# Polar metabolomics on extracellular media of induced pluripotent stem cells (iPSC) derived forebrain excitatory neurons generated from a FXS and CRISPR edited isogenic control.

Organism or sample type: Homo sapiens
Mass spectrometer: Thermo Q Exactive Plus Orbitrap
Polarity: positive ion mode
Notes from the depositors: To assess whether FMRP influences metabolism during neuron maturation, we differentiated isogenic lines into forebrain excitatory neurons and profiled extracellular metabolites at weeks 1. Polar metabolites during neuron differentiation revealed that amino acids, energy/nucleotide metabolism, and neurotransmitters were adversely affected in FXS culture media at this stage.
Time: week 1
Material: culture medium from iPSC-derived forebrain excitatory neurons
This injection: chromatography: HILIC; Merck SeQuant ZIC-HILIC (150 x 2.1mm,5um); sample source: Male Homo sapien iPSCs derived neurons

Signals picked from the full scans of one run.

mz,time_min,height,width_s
376.259,1.97,6.8e6,9
449.348,1.97,3.0e6,9
421.317,1.97,1.6e6,9
448.328,1.97,5.5e5,9
387.180,1.99,1.7e6,7
404.207,1.99,5.0e5,7
117.535,2.01,6.0e5,6
493.129,2.01,5.2e5,23
71.048,2.04,5.9e5,6
470.188,2.06,1.1e6,14
939.279,2.09,2.4e7,10
98.985,2.09,3.2e6,11
97.029,2.09,1.8e6,11
207.101,2.09,1.4e6,16
104.364,2.09,1.1e6,10
117.535,2.09,1.0e6,11
140.011,2.09,9.6e5,13
119.035,2.09,8.9e5,11
470.143,2.11,4.5e8,14
206.104,2.11,8.5e7,17
136.062,2.11,3.0e7,13
265.047,2.11,2.1e7,14
176.995,2.11,1.8e6,11
137.059,2.13,5.2e5,14
408.187,2.18,8.9e5,11
279.093,2.18,6.6e5,14
492.125,2.20,2.3e6,23
961.261,2.23,1.0e6,21
290.269,2.25,6.9e6,10
123.081,2.25,5.1e5,24
228.085,2.30,7.8e5,22
97.076,2.30,5.7e5,11
226.180,2.32,2.1e7,9
244.191,2.32,8.3e6,9
198.185,2.32,1.1e6,9
266.172,2.32,1.1e6,7
180.175,2.32,1.1e6,9
73.077,2.32,6.8e5,11
208.170,2.32,6.3e5,9
95.061,2.32,5.0e5,13
243.207,2.32,4.8e5,9
343.295,2.35,4.8e5,10
309.148,2.37,1.0e7,7
708.242,2.37,1.6e6,7
240.123,2.37,7.7e5,13
331.130,2.37,4.9e5,10
611.190,2.39,8.4e5,10
212.164,2.42,3.0e6,7
266.161,2.42,1.3e6,9
230.175,2.42,1.1e6,6
98.072,2.42,9.9e5,14
239.139,2.44,8.8e5,26
275.139,2.44,8.7e5,7
488.154,2.47,1.1e6,9
198.149,2.47,1.1e6,9
220.097,2.47,1.0e6,7
116.071,2.47,7.1e5,46
239.149,2.47,6.6e5,7
282.114,2.49,4.2e6,10
95.061,2.49,8.1e5,20
131.118,2.49,7.6e5,19
88.076,2.51,2.6e6,22
73.077,2.51,1.4e6,10
98.072,2.51,1.2e6,14
112.087,2.51,1.0e6,59
119.090,2.51,6.7e5,73
127.087,2.51,4.7e5,22
74.097,2.54,4.6e6,22
90.092,2.54,1.1e6,29
195.123,2.54,7.1e5,17
194.085,2.56,8.9e5,65
104.071,2.56,8.1e5,62
114.092,2.59,1.3e7,11
73.077,2.61,1.4e6,14
127.087,2.61,4.9e5,22
400.101,2.63,7.5e7,45
422.083,2.63,1.6e6,53
267.145,2.63,5.9e5,23
799.196,2.66,6.4e5,40
130.159,2.68,1.1e6,67
400.074,2.68,4.7e5,46
168.069,2.70,2.1e6,73
130.123,2.70,5.5e5,134
88.076,2.75,2.6e6,19
338.146,2.78,1.1e7,26
131.118,2.82,7.0e5,26
73.077,2.87,1.7e6,7
225.111,2.97,6.6e5,17
224.114,2.99,3.7e7,19
154.072,2.99,4.7e6,19
98.072,3.04,1.2e6,19
74.097,3.06,4.8e6,20
186.112,3.14,1.8e6,111
124.059,3.18,2.4e6,7
127.123,3.23,5.1e5,52
123.055,3.26,4.7e7,13
355.063,3.26,1.2e6,16
172.097,3.28,1.0e6,104
131.118,3.30,8.1e5,13
74.097,3.33,4.7e6,10
113.071,3.33,4.8e5,66
341.128,3.35,4.7e6,40
97.076,3.35,1.1e6,62
167.093,3.38,3.1e6,17
91.055,3.40,6.4e5,52
178.123,3.42,2.7e7,66
97.076,3.52,1.2e6,16
131.118,3.52,7.2e5,30
470.143,3.59,1.1e6,6
130.159,3.62,1.1e6,17
112.087,3.64,1.1e6,23
104.107,3.64,7.2e5,149
139.050,3.67,6.1e5,9
72.081,3.67,4.9e5,64
97.076,3.71,1.3e6,20
121.040,3.71,1.2e6,19
124.087,3.71,5.6e5,149
113.071,3.71,5.0e5,23
157.170,3.74,6.2e5,30
111.092,3.74,5.7e5,81
170.081,3.79,7.0e7,16
134.060,3.79,2.2e6,16
124.076,3.79,5.5e5,19
152.071,3.81,1.1e7,16
113.071,3.81,5.5e5,10
170.075,3.86,4.6e5,16
74.097,3.93,5.3e6,13
73.077,3.93,1.7e6,90
98.072,3.93,1.6e6,88
226.118,3.93,1.4e6,27
150.055,3.93,9.0e5,20
168.066,3.93,6.3e5,17
150.113,4.00,4.8e5,20
232.154,4.03,1.5e6,25
97.076,4.03,1.2e6,19
74.097,4.10,4.9e6,9
130.159,4.10,1.1e6,9
110.072,4.10,8.2e5,146
104.071,4.10,5.7e5,28
113.071,4.10,4.7e5,42
104.071,4.20,5.8e5,6
268.104,4.22,2.4e6,19
112.087,4.22,1.0e6,16
128.954,4.22,6.4e5,75
111.092,4.22,4.9e5,54
74.097,4.29,4.3e6,7
104.071,4.32,5.8e5,7
112.087,4.34,9.9e5,17
222.116,4.37,1.1e6,22
402.126,4.39,1.0e6,29
130.159,4.41,1.1e6,12
116.071,4.46,1.1e6,86
200.092,4.49,8.6e6,20
305.124,4.49,5.1e5,22
220.118,4.51,5.9e6,23
119.090,4.51,8.0e5,59
131.118,4.54,8.4e5,56
202.107,4.54,5.2e5,30
74.097,4.56,5.5e6,30
73.077,4.56,1.3e6,26
90.092,4.56,1.1e6,30
83.061,4.56,5.9e5,140
120.081,4.58,5.3e5,4
97.076,4.61,1.0e6,35
104.071,4.66,7.1e5,20
118.087,4.68,1.4e7,157
144.066,4.68,5.9e5,49
242.100,4.68,5.9e5,23
113.108,4.68,5.0e5,157
88.076,4.70,2.9e6,64
114.066,4.70,7.3e5,13
100.112,4.70,5.6e5,162
245.095,4.73,7.6e5,22
445.165,4.73,4.8e5,12
104.058,4.75,7.4e5,6
120.093,4.82,6.3e5,10
166.106,4.82,6.0e5,11
120.067,4.82,5.4e5,9
120.073,4.82,4.6e5,19
120.076,4.85,2.6e6,9
166.080,4.87,2.1e6,16
188.068,4.87,9.4e5,17
120.088,4.87,6.3e5,16
93.070,4.87,6.2e5,14
120.095,4.87,5.6e5,19
119.073,4.87,5.3e5,9
118.065,4.90,1.2e7,17
190.086,4.90,4.0e6,16
172.106,4.90,2.5e6,16
167.083,4.90,1.8e6,17
207.113,4.90,9.0e5,17
166.086,4.92,4.4e8,16
120.081,4.92,4.4e8,16
103.055,4.92,3.1e7,16
144.081,4.92,7.8e6,17
149.060,4.92,6.0e6,11
328.139,4.92,3.4e6,20
350.121,4.92,2.8e6,19
91.055,4.92,2.7e6,10
156.042,4.92,7.0e5,37
